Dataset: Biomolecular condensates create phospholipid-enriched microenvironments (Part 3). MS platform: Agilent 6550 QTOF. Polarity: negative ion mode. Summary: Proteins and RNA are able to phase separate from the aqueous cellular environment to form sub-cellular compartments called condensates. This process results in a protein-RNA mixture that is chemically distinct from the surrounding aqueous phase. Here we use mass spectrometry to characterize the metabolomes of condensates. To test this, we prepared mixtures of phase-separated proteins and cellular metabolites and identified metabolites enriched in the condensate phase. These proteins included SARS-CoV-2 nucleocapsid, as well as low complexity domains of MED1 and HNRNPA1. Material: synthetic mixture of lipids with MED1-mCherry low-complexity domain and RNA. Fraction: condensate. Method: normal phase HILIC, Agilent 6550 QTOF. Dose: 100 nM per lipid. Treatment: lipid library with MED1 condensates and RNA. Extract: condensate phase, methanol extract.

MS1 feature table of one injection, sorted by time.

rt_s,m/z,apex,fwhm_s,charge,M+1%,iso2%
512,126.905,6.6e3,9,-,-,-
512,280.998,6.5e3,8,-,-,-
512,113.989,6.4e3,19,-,-,-
512,529.012,6.3e3,16,-,-,-
512,499.014,6.3e3,18,-,-,-
512,619.022,5.9e3,11,-,-,-
512,306.010,5.8e3,10,-,-,-
512,380.018,5.6e3,15,-,-,-
512,559.018,5.4e3,7,-,-,-
513,152.987,2.7e4,9,-,-,-
513,129.056,1.8e4,71,-,-,-
513,314.869,1.0e4,9,-,-,-
513,284.941,9.6e3,19,-,-,-
513,149.046,9.1e3,6,-,-,-
513,456.807,7.3e3,12,-,-,-
513,337.021,7.1e3,10,-,-,-
513,325.004,6.6e3,10,-,-,-
513,458.007,6.3e3,8,-,-,-
513,397.009,6.1e3,14,-,-,-
513,320.012,5.9e3,10,-,-,-
513,637.022,5.5e3,6,-,-,-
514,241.217,3.8e4,111,1,20,-
514,157.123,3.0e4,92,-,-,-
514,185.155,1.8e4,69,-,-,-
514,182.989,1.5e4,9,-,-,-
514,418.057,1.1e4,8,-,-,-
514,183.003,1.1e4,9,-,-,-
514,1035.995,1.1e4,51,-,-,-
514,199.134,1.0e4,53,-,-,-
514,195.925,1.0e4,9,-,-,-
514,409.002,9.3e3,50,-,-,-
514,61.018,8.7e3,52,-,-,-
514,218.945,8.2e3,14,-,-,-
514,393.267,8.0e3,17,-,-,-
514,407.014,7.9e3,15,-,-,-
514,128.998,6.8e3,15,-,-,-
514,477.002,6.6e3,19,-,-,-
514,255.004,6.6e3,8,-,-,-
514,725.075,6.0e3,11,-,-,-
514,181.087,5.4e3,10,-,-,-
515,417.071,3.8e4,132,-,-,-
515,234.998,1.6e4,71,-,-,-
515,455.005,1.4e4,50,-,-,-
515,330.025,1.3e4,21,-,-,-
515,294.983,1.2e4,54,-,-,-
515,351.030,9.5e3,9,-,-,-
515,158.939,8.8e3,51,-,-,-
515,435.006,8.4e3,13,-,-,-
515,269.212,8.0e3,12,-,-,-
515,272.012,7.7e3,10,-,-,-
515,552.991,7.3e3,8,-,-,-
515,215.129,6.8e3,16,-,-,-
515,375.018,6.8e3,5,-,-,-
515,535.014,6.1e3,17,-,-,-
515,236.004,5.5e3,7,-,-,-
516,118.993,2.2e4,85,-,-,-
516,269.139,1.7e4,69,-,-,-
516,272.923,1.4e4,51,-,-,-
516,298.025,1.3e4,25,-,-,-
516,365.236,1.2e4,66,-,-,-
516,205.160,1.1e4,53,-,-,-
516,278.184,1.0e4,52,-,-,-
516,352.031,1.0e4,17,-,-,-
516,121.030,9.9e3,52,-,-,-
516,182.014,9.2e3,49,-,-,-
516,257.139,8.8e3,51,-,-,-
516,177.935,8.5e3,19,-,-,-
516,225.146,7.9e3,50,-,-,-
516,178.963,7.7e3,14,-,-,-
516,487.018,7.6e3,45,-,-,-
516,209.011,7.2e3,7,-,-,-
516,129.019,6.7e3,12,-,-,-
516,178.934,6.4e3,16,-,-,-
516,448.023,6.4e3,18,-,-,-
516,208.021,6.1e3,7,-,-,-
516,101.003,5.6e3,5,-,-,-
516,215.091,5.4e3,6,-,-,-
516,533.018,5.2e3,8,-,-,-
517,256.236,3.7e4,126,-,-,-
517,97.960,2.9e4,49,-,-,-
517,156.928,1.8e4,50,-,-,-
517,274.897,1.5e4,29,-,-,-
517,227.040,1.4e4,66,-,-,-
517,311.295,1.0e4,52,-,-,-
517,473.011,8.5e3,29,-,-,-
517,189.051,8.0e3,5,-,-,-
517,297.006,7.1e3,9,-,-,-
517,201.113,7.0e3,18,-,-,-
517,332.025,6.8e3,7,-,-,-
517,287.009,6.5e3,17,-,-,-
517,228.997,6.2e3,8,-,-,-
517,338.013,6.1e3,19,-,-,-
517,314.020,5.9e3,11,-,-,-
517,479.016,5.7e3,7,-,-,-
517,206.157,5.6e3,9,-,-,-
517,356.889,5.5e3,8,-,-,-
518,116.072,1.1e4,6,-,-,-
518,227.166,1.0e4,6,-,-,-
518,355.006,8.2e3,12,-,-,-
518,208.935,6.8e3,8,-,-,-
518,406.160,6.8e3,15,-,-,-
518,345.146,6.4e3,9,-,-,-
518,726.082,6.1e3,8,-,-,-
518,567.017,5.7e3,6,-,-,-
519,334.863,2.2e4,30,-,-,-
519,306.962,1.7e4,68,-,-,-
519,219.102,9.0e3,17,-,-,-
519,508.042,7.7e3,19,-,-,-
519,352.865,7.2e3,11,-,-,-
519,306.909,7.0e3,20,-,-,-
519,237.148,6.0e3,11,-,-,-
519,324.919,6.0e3,6,-,-,-
519,236.103,5.3e3,6,-,-,-
520,412.842,6.9e3,6,-,-,-
520,709.072,6.8e3,4,-,-,-
521,358.020,1.1e4,30,-,-,-
521,138.020,7.7e3,18,-,-,-
521,371.868,7.6e3,8,-,-,-
521,299.011,6.9e3,8,-,-,-
521,275.088,6.6e3,7,-,-,-
521,139.999,6.5e3,16,-,-,-
521,372.867,5.5e3,6,-,-,-
522,276.045,2.4e4,19,-,-,-
522,147.030,1.1e4,14,-,-,-
522,351.048,9.2e3,6,-,-,-
522,267.233,7.1e3,20,-,-,-
522,286.001,6.1e3,8,-,-,-
523,401.996,1.7e4,12,-,-,-
523,382.018,1.3e4,14,-,-,-
523,351.008,7.7e3,6,-,-,-
524,270.989,1.1e4,16,-,-,-
524,515.998,1.1e4,8,-,-,-
524,375.016,7.3e3,8,-,-,-
524,634.058,7.0e3,21,-,-,-
525,284.049,3.6e4,13,-,-,-
525,525.143,3.1e4,10,-,-,-
525,174.088,2.0e4,29,-,-,-
525,243.087,1.2e4,10,-,-,-
525,364.034,1.0e4,7,-,-,-
525,419.027,1.0e4,26,-,-,-
525,330.021,8.8e3,8,-,-,-
525,212.980,7.6e3,33,-,-,-
526,224.059,1.6e4,11,-,-,-
526,244.057,1.0e4,16,-,-,-
526,231.002,9.0e3,18,-,-,-
526,441.248,8.3e3,6,-,-,-
526,221.072,8.2e3,13,-,-,-
527,218.992,8.3e3,9,-,-,-
528,718.396,2.1e4,11,1,34,-
528,219.101,1.2e4,27,-,-,-
528,364.016,9.8e3,17,-,-,-
528,455.757,8.7e3,5,-,-,-
528,170.010,8.2e3,6,-,-,-
529,183.003,1.1e4,10,-,-,-
529,195.066,9.1e3,19,-,-,-
530,418.028,1.0e4,15,-,-,-
530,325.310,8.5e3,52,-,-,-
530,154.014,8.4e3,7,-,-,-
530,252.134,8.2e3,26,-,-,-
531,61.988,3.1e4,115,-,-,-
531,159.067,2.9e4,30,-,-,-
531,160.062,2.2e4,10,-,-,-
531,320.999,1.1e4,25,-,-,-
531,201.077,9.2e3,12,-,-,-
531,277.099,9.1e3,7,-,-,-
531,383.015,5.9e3,6,-,-,-
531,495.020,5.8e3,8,-,-,-
532,88.040,3.3e4,14,-,-,-
532,305.997,1.7e4,7,-,-,-
532,275.051,1.3e4,14,-,-,-
532,182.989,1.3e4,10,-,-,-
532,156.029,1.2e4,13,-,-,-
532,343.021,8.8e3,7,-,-,-
532,197.018,8.2e3,17,-,-,-
532,289.006,7.7e3,11,-,-,-
532,463.017,7.4e3,9,-,-,-
532,378.016,7.2e3,6,-,-,-
532,427.005,7.1e3,10,-,-,-
532,169.958,6.8e3,7,-,-,-
532,192.000,6.7e3,5,-,-,-
532,523.017,6.2e3,5,-,-,-
532,134.035,5.4e3,5,-,-,-
533,213.186,2.0e4,71,-,-,-
533,161.045,1.6e4,8,-,-,-
533,306.000,1.5e4,16,-,-,-
533,281.102,1.2e4,63,-,-,-
533,204.015,1.2e4,13,-,-,-
533,290.006,8.3e3,5,-,-,-
533,491.007,6.8e3,23,-,-,-
533,323.524,6.0e3,8,-,-,-
533,314.011,6.0e3,9,-,-,-
533,493.013,5.6e3,8,-,-,-
534,301.029,1.5e4,9,-,-,-
534,191.004,9.0e3,14,-,-,-
534,267.233,7.0e3,26,-,-,-
534,273.012,6.7e3,6,-,-,-
534,314.067,6.3e3,12,-,-,-
534,213.957,6.1e3,6,-,-,-
534,179.072,5.8e3,8,-,-,-
534,471.009,5.1e3,10,-,-,-
535,173.047,1.6e4,8,-,-,-
535,655.420,9.1e3,52,-,-,-
535,265.108,7.7e3,24,-,-,-
535,270.006,6.9e3,11,-,-,-
535,318.011,6.9e3,16,-,-,-
535,254.007,6.7e3,23,-,-,-
535,112.937,5.9e3,11,-,-,-
536,251.129,3.5e4,105,-,-,-
536,176.996,1.9e4,12,-,-,-
536,242.148,1.4e4,68,-,-,-
536,270.990,1.2e4,16,-,-,-
536,273.073,1.0e4,16,-,-,-
536,284.941,9.7e3,24,-,-,-
536,370.015,9.4e3,10,-,-,-
536,236.004,8.2e3,24,-,-,-
536,392.049,7.8e3,19,-,-,-
536,385.009,7.7e3,12,-,-,-
536,237.002,7.1e3,7,-,-,-
536,416.023,6.4e3,21,-,-,-
537,342.020,2.1e4,63,-,-,-
537,330.892,1.7e4,50,-,-,-
537,550.941,1.3e4,8,-,-,-
537,616.058,1.2e4,52,-,-,-
537,707.008,1.0e4,15,-,-,-
537,352.860,8.4e3,15,-,-,-
537,131.945,8.3e3,51,-,-,-
537,41.997,6.9e3,10,-,-,-
537,265.008,6.5e3,11,-,-,-
537,617.046,6.4e3,24,-,-,-
537,308.006,6.1e3,11,-,-,-
538,374.981,3.0e4,9,-,-,-
538,548.944,2.0e4,9,-,-,-
538,359.003,1.7e4,44,-,-,-
538,249.976,1.4e4,8,-,-,-
538,210.006,1.4e4,11,-,-,-
538,302.997,1.3e4,52,-,-,-
538,378.978,1.3e4,6,-,-,-
538,250.146,1.2e4,65,-,-,-
538,177.994,1.0e4,9,-,-,-
538,238.982,9.6e3,11,-,-,-
538,711.005,9.5e3,7,-,-,-
538,430.835,9.0e3,18,-,-,-
538,730.985,7.6e3,5,-,-,-
538,297.007,7.5e3,18,-,-,-
538,320.022,7.0e3,6,-,-,-
538,411.017,6.9e3,6,-,-,-
538,429.018,6.7e3,19,-,-,-
538,230.011,6.4e3,8,-,-,-
538,519.021,6.3e3,9,-,-,-
539,175.995,2.3e4,13,-,-,-
539,358.003,2.3e4,9,-,-,-
539,118.051,2.0e4,11,-,-,-
539,367.012,1.8e4,26,1,37,-
539,434.862,1.4e4,64,-,-,-
539,115.076,1.1e4,52,-,-,-
539,552.943,1.1e4,7,-,-,-
539,295.157,1.0e4,48,-,-,-
539,709.005,9.8e3,7,-,-,-
539,230.066,7.8e3,6,-,-,-
539,196.030,7.4e3,7,-,-,-
539,634.063,7.2e3,24,-,-,-
539,401.021,6.9e3,25,-,-,-
539,237.147,6.8e3,12,-,-,-
539,276.035,6.3e3,8,-,-,-
539,415.016,6.1e3,21,-,-,-
539,288.007,6.0e3,9,-,-,-
539,339.326,5.7e3,10,-,-,-
540,227.037,1.4e4,15,-,-,-
540,374.897,1.4e4,52,-,-,-
540,339.197,1.2e4,52,-,-,-
540,180.991,1.1e4,53,-,-,-
540,323.071,8.5e3,17,-,-,-
540,224.022,7.4e3,38,-,-,-
540,273.089,7.1e3,8,-,-,-
540,203.027,6.9e3,12,-,-,-
540,330.017,6.4e3,10,-,-,-
540,450.022,6.3e3,17,-,-,-
540,366.020,6.1e3,19,-,-,-
541,185.057,2.5e4,19,-,-,-
541,266.931,2.1e4,52,-,-,-
541,352.058,1.6e4,6,-,-,-
541,182.995,1.3e4,24,-,-,-
541,141.067,1.1e4,13,-,-,-
541,208.023,8.0e3,27,-,-,-
541,273.012,6.8e3,9,-,-,-
541,477.010,5.6e3,8,-,-,-
542,145.041,3.8e4,20,-,-,-
542,182.989,1.4e4,8,-,-,-
542,183.003,1.1e4,8,-,-,-
542,166.016,1.0e4,14,-,-,-
542,282.029,9.2e3,21,-,-,-
542,250.011,8.8e3,11,-,-,-
542,645.069,8.8e3,11,-,-,-
542,722.994,8.7e3,8,-,-,-
542,296.922,8.4e3,26,-,-,-
542,170.012,7.7e3,26,-,-,-
542,709.090,7.6e3,13,-,-,-
542,402.014,6.5e3,9,-,-,-
542,448.027,6.1e3,23,-,-,-
542,647.057,5.9e3,5,-,-,-
543,253.914,3.5e4,32,-,-,-
543,94.981,2.6e4,95,-,-,-
543,265.146,1.5e4,69,-,-,-
543,703.008,1.4e4,13,1,58,82
543,350.913,1.2e4,16,-,-,-
543,468.025,8.5e3,14,-,-,-
543,177.935,7.3e3,16,-,-,-
543,505.015,7.1e3,21,-,-,-
543,187.998,7.1e3,19,-,-,-
544,195.906,2.3e4,63,-,-,-
544,195.139,9.9e3,37,-,-,-
544,207.006,9.5e3,23,-,-,-
544,451.011,7.1e3,21,-,-,-
544,378.018,6.7e3,13,-,-,-
545,370.983,3.6e4,13,-,-,-
545,238.984,1.0e4,9,-,-,-
545,420.038,6.8e3,5,-,-,-
545,226.008,5.7e3,6,-,-,-
546,716.996,2.8e4,11,1,47,92
546,699.009,1.9e4,10,1,48,90
546,369.998,1.7e4,10,-,-,-
546,708.084,1.5e4,69,-,-,-
546,302.009,1.2e4,16,-,-,-
546,418.074,1.1e4,35,-,-,-
546,225.012,1.1e4,13,-,-,-
546,610.070,1.1e4,8,-,-,-
547,464.977,2.0e4,13,-,-,-
547,327.032,1.5e4,13,-,-,-
547,890.963,1.1e4,11,-,-,-
547,216.993,9.0e3,12,-,-,-
547,753.061,8.6e3,7,-,-,-
547,738.982,7.5e3,7,-,-,-
547,453.011,6.0e3,12,-,-,-
548,351.049,3.9e4,23,-,-,-
548,236.141,1.7e4,69,-,-,-
548,202.946,1.1e4,25,-,-,-
548,892.962,1.0e4,11,-,-,-
548,720.996,1.0e4,8,-,-,-
548,376.027,8.9e3,12,-,-,-
548,283.014,8.3e3,26,-,-,-
548,441.010,8.2e3,19,-,-,-
548,755.058,8.1e3,7,-,-,-
548,301.017,7.1e3,5,-,-,-
548,399.015,7.1e3,24,-,-,-
548,468.020,7.0e3,9,-,-,-
549,369.060,3.1e4,24,-,-,-
549,173.958,2.5e4,63,-,-,-
549,342.012,2.4e4,17,-,-,-
549,454.001,2.0e4,24,-,-,-
549,156.004,1.9e4,76,-,-,-
549,419.034,1.5e4,25,-,-,-
549,196.904,1.2e4,29,-,-,-
549,413.021,1.1e4,28,-,-,-
549,157.088,1.0e4,47,-,-,-
549,227.165,9.2e3,7,-,-,-
549,393.016,9.0e3,39,-,-,-
549,520.972,8.3e3,9,-,-,-
549,285.994,7.9e3,6,-,-,-
549,435.009,7.8e3,10,-,-,-
549,397.011,5.9e3,18,-,-,-
549,894.962,5.6e3,5,-,-,-
550,338.009,1.3e4,15,-,-,-
550,304.077,1.2e4,12,-,-,-
550,358.054,1.1e4,53,-,-,-
550,546.955,9.8e3,10,-,-,-
550,324.023,9.1e3,22,-,-,-
550,447.024,8.0e3,21,-,-,-
550,469.010,8.0e3,10,-,-,-
550,208.025,7.8e3,10,-,-,-
550,257.005,7.7e3,11,-,-,-
550,524.048,7.0e3,16,-,-,-
550,395.244,6.7e3,25,-,-,-
550,379.011,6.7e3,8,-,-,-
550,258.014,6.5e3,8,-,-,-
551,224.137,3.8e4,144,-,-,-
551,247.057,2.4e4,12,-,-,-
551,248.081,1.9e4,28,-,-,-
551,275.165,1.8e4,71,-,-,-
551,435.082,1.3e4,56,-,-,-
551,343.015,9.9e3,39,-,-,-
551,192.910,9.2e3,25,-,-,-
551,499.017,5.7e3,23,-,-,-
552,154.948,3.2e4,90,-,-,-
552,275.050,2.4e4,12,-,-,-
552,304.115,1.9e4,29,-,-,-
552,317.034,1.7e4,16,-,-,-
552,333.032,1.6e4,24,-,-,-
552,234.996,1.5e4,8,-,-,-
552,270.881,1.5e4,19,-,-,-
552,337.043,1.5e4,11,-,-,-
552,260.957,1.3e4,45,-,-,-
552,272.886,1.3e4,25,-,-,-
552,258.921,1.3e4,20,-,-,-
552,620.927,1.3e4,8,-,-,-
552,153.056,1.3e4,66,-,-,-
552,231.175,1.1e4,47,-,-,-
552,352.049,1.1e4,10,-,-,-
552,359.006,1.1e4,6,-,-,-
552,335.902,1.1e4,7,-,-,-
552,279.195,1.0e4,51,-,-,-
